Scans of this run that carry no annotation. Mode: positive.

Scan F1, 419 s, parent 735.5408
major: [173.152	117.089	733.483	175.133]
moderate: [115.108	233.173	289.237	174.145	733.987	101.091	581.432	349.256	231.195	408.311]

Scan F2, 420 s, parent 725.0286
major: [725.030	173.153]
moderate: [115.110	272.203	663.460	243.178	185.135	214.152	664.464	231.195	117.090	607.406]
minor: [722.552	289.238]

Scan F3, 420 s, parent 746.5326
major: [175.131	173.152	117.089	115.109	214.157	233.177	272.200	115.075	108.083	99.076	166.128]
moderate: [291.219	301.217	81.028]

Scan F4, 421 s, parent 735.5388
major: [173.152	117.090	175.133	733.485	174.151]
moderate: [233.179	115.109	733.986	292.233	261.207	365.141	421.233	349.251	290.229]

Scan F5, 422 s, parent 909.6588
major: [175.132	262.197	291.217	157.124	233.173]
moderate: [108.085	115.076	101.092	204.160	159.137	195.151	291.716	331.229	320.245]

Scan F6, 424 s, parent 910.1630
major: [233.176	175.131	99.077	157.122	291.218	262.197	115.072	117.089	349.260	166.124]
moderate: [204.155	320.238	101.093	108.084]

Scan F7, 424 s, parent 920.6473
major: [916.620	273.191	175.131	917.128	186.124	233.172	215.148	244.166	917.609	157.120	101.093	737.501]
moderate: [918.114	159.139]

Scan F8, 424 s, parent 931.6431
major: [931.641]
moderate: [929.169]
minor: [117.088	99.074	929.661	505.337	737.504	621.421	795.545	186.125	273.182	157.119	928.658	87.044]

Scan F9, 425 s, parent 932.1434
major: [932.143]
minor: [929.174	929.695	930.176	929.649	215.143	503.315	737.508	99.078	928.171	738.500	795.529	323.169	187.122]

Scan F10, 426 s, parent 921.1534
major: [679.454	233.174	273.188	244.166	302.208	917.127	186.124	917.628	215.146	115.071	157.119	795.541	117.089	737.503]

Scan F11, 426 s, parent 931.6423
major: [931.639]
moderate: [929.163	929.674]
minor: [679.457	360.266	505.333	175.134	795.545	99.078	911.623	389.250	447.291	244.169	186.117]

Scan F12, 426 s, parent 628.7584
major: [628.755]
moderate: [117.089	115.073	409.265	87.041	408.762	496.332	415.249	438.098	248.166	193.775	443.774	183.077	189.958]

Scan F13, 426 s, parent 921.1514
major: [273.188	302.208	215.145	244.164	186.124	175.132	117.088	737.504	621.419	917.119	738.499	206.138	389.259	99.077]

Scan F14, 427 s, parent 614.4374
major: [108.083	117.088	166.126	87.041	233.173]
moderate: [157.124	505.334	389.256	137.105	215.147	115.072	447.301	563.366	234.834]

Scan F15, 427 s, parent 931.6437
major: [931.642]
moderate: [929.665	929.168]
minor: [679.460	505.340	186.124	737.494	233.174	215.147	795.553	796.567	447.303	273.185	621.409]

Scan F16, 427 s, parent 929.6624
major: [929.666	795.540	679.463	185.118	563.379	360.259	206.138	215.144	244.164	505.344]
moderate: [117.090	515.277	251.193	535.022]

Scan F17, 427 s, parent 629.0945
major: [629.094]
moderate: [329.176	117.089	386.224	137.102	108.083	213.787	271.166	290.156	203.093	290.847	425.305	193.780	244.161]

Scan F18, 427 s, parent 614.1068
major: [137.105	117.088	108.082	215.148	175.132	166.124	87.040	233.176]
moderate: [195.801	115.072	157.119	234.177	447.294	244.162]

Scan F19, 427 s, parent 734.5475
major: [117.088	173.154	175.133	115.109]
moderate: [233.175	291.218	115.070	159.137	87.041	349.263	231.188	176.134	309.232	203.162]

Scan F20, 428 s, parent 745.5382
major: [173.154	117.088	115.108	175.130]
moderate: [233.181	195.147	214.156	115.073	231.197	137.106	81.028	215.157	272.703	272.193]

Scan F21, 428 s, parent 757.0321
major: [757.028]
moderate: [754.047	173.151	754.556	291.219	755.518	755.051	467.307	117.088	439.284	115.110	231.207]
minor: [438.285	505.333]

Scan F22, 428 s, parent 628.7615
major: [628.762]
moderate: [261.130	117.086	115.072	621.414	101.094	175.129	380.253	357.212	248.167	175.070	349.181	213.115	233.119]

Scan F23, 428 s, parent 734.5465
major: [117.088	175.130	173.154	115.109	233.173]
moderate: [291.218	174.157	407.299	231.194	115.073	465.338	101.094	157.122	234.183]

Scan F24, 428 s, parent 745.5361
major: [117.087	115.109	175.134	272.199	301.221	173.153	233.174	214.154	243.178]
moderate: [231.193	137.105	108.084	99.076	185.139]

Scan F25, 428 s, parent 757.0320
major: [757.029]
moderate: [754.545]
minor: [231.193	525.351	754.054	173.153	755.048	115.109	214.155	185.134	108.081	159.137	737.485	390.905]

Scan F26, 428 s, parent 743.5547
major: [214.154	115.110	173.154	233.175	117.090	243.178	175.131	81.028	185.131	231.201]
moderate: [101.091	137.106	272.200	301.219]

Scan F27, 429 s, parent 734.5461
major: [117.088	173.152	175.132	115.109	233.174]
moderate: [115.072	231.197	174.151	349.257	101.091	407.300	176.135	465.346]
minor: [291.220]

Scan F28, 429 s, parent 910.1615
major: [117.088	175.132	233.175	291.216	204.153	137.104	262.196]
moderate: [157.124	166.127	108.086	115.073	159.137	195.148	87.041]

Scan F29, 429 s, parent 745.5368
major: [173.152	214.154	117.088	115.110	175.132	233.173	243.177]
moderate: [108.083	81.028	231.198	185.134	115.072	174.154	137.103]

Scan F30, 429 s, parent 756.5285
major: [756.525]
moderate: [754.063	754.550]
minor: [173.151	185.135	214.154	115.111	215.142	273.188	325.220	503.337	174.155	243.175	301.224]

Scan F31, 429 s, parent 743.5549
major: [173.152	214.156	185.133	115.109	243.177]
moderate: [175.133	81.027	231.196	272.200	233.177	301.221	157.121	117.091	291.218]

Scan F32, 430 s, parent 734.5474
major: [117.088	115.109	173.154	175.132]
moderate: [233.175	115.072	349.260	291.214	231.195	176.136	174.147	407.297	234.178]
minor: [465.343]

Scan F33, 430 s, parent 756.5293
major: [756.528]
moderate: [754.052]
minor: [754.559	214.151	243.177	115.108	173.151	185.137	467.310	231.195	370.260	101.094	301.227	262.258]

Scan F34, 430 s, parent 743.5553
major: [173.153	214.156	115.109	243.175	117.089	231.195	175.131	233.173]
moderate: [185.134	272.198	81.028	291.218	301.219	174.154]

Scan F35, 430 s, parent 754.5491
major: [754.554	115.108	231.197	173.153	214.152	233.176	243.179]
moderate: [108.083	117.086	272.197	186.128	331.212	330.244	101.095]

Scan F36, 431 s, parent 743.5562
major: [173.153	214.155	243.176	117.089	115.109	185.134]
moderate: [233.174	231.195	272.198	301.217	175.131	159.137	81.027	301.723]

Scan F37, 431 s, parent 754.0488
major: [754.051	115.109	173.152	243.175	231.193]
moderate: [214.157	81.027	215.147	301.221	117.091	185.134	233.173	619.440	371.242]

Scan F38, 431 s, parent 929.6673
major: [929.675	737.489	795.540	563.383	505.334	244.167	273.185	175.131	926.684	679.460	738.511]
moderate: [927.200	621.412	447.291]

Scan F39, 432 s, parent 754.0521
major: [754.054]
moderate: [214.155	243.175	272.199	173.151	174.157	115.110	175.132	185.135	289.241]
minor: [115.073	117.088	487.318	159.132]

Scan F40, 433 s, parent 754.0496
major: [754.051	173.152	115.108	243.173	214.155]
moderate: [185.131	231.195	117.088	116.113	272.704	233.178	175.136	145.119	108.083]

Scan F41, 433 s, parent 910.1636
major: [175.131	233.175	117.088	115.073	204.155	291.217	166.126]
moderate: [137.102	262.194	320.238	99.076	108.083	101.091	157.124]

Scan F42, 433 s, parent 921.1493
major: [244.165	273.186	679.456	563.377	233.174	101.094	117.089	175.131	621.421	215.144	302.213	795.546	447.293	99.078]

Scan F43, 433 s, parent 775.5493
major: [173.152	115.109	214.155	272.201	231.194]
moderate: [117.089	215.159	175.132	289.238	247.825	81.030	269.721	158.124	388.802]

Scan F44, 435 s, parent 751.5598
major: [173.151	214.155]
moderate: [115.109	166.127	301.215	244.165	621.402	330.246	157.120	195.145	231.200	243.180	255.152	701.234]

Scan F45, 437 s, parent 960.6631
major: [960.665]
moderate: [175.129	958.677	244.161]
minor: [215.146	621.415	273.185	958.189	117.093	334.705	953.646	229.139	302.204	932.149]

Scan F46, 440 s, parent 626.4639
major: [623.032]
moderate: [624.032	175.132	117.088]
minor: [137.104	245.938	541.006	622.023	115.074	233.175	99.078	108.082	414.983	477.992]

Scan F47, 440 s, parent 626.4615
major: [623.033]
moderate: [624.033	117.090	108.082]
minor: [175.131	622.024	559.020	541.010	245.936	87.041	101.096	476.995	287.950	115.074]

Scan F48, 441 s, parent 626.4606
major: [623.032]
moderate: [624.035	117.087	175.132	108.082	233.173]
minor: [541.011	166.125	137.106	622.024	99.079	87.040	245.937	287.952]

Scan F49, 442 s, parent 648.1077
major: [337.106	648.110]
moderate: [338.111	117.085]
minor: [193.771	214.132	115.072	247.832	378.214	175.129	108.085	166.126	525.364	358.203]

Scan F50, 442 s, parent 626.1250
major: [623.032]
moderate: [624.032	622.032	117.088]
minor: [175.131	233.175	137.106	108.083	99.077	541.009	166.126	245.937	478.990	476.999]

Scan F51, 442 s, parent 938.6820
major: [175.133	108.081	262.194	204.153	117.089	291.221	233.175	115.074	320.237	101.094	157.118]
moderate: [99.077	195.149	349.262]

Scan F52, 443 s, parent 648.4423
major: [337.105	648.439]
moderate: [338.110]
minor: [117.088	262.193	233.176	213.119	203.094	204.152	305.870	506.338	541.397	325.215	186.126]

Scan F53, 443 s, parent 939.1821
major: [117.089	175.132	233.172	262.194	291.222	115.074]
moderate: [99.077	108.084	599.436	87.039	157.125	541.395	204.156	101.095]

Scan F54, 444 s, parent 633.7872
major: [117.089	108.083	175.131	99.079	166.126	273.189	137.104	215.149	186.123	291.216	195.803	81.027	87.040	233.175]

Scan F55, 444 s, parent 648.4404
major: [337.104	648.441]
moderate: [338.105]
minor: [117.089	175.131	505.334	99.075	233.172	186.124	267.180	231.156	160.976	222.869	389.254]

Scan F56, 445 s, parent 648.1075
major: [337.105	648.107]
moderate: [338.111]
minor: [117.090	203.090	108.083	115.073	186.119	175.132	325.222	99.080	356.196	563.387	213.120]

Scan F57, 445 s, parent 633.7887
major: [117.088	166.128	175.132	108.084	99.077	215.152	233.175	137.105	186.124	195.803]
moderate: [206.139	505.337	447.291	389.249]

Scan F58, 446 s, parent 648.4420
major: [337.105	648.442]
moderate: [338.109]
minor: [175.131	115.072	117.089	247.824	87.044	386.222	99.077	365.148	389.276	166.130	217.040]

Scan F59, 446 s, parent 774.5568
major: [173.150	214.155	272.198	115.109	243.177	330.241	231.196]
moderate: [175.135	244.182	301.215	185.129	485.348	117.091	554.874]

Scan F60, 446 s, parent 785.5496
major: [785.551]
moderate: [783.868]
minor: [783.547	783.067	175.132	337.102	272.194	782.865	782.614	173.156	774.153	775.049	744.467	159.142]

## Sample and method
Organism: Homo sapiens
Mass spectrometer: maXis
Material: skin
Clinical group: healthy
Study: DrugMetabolism
MassIVE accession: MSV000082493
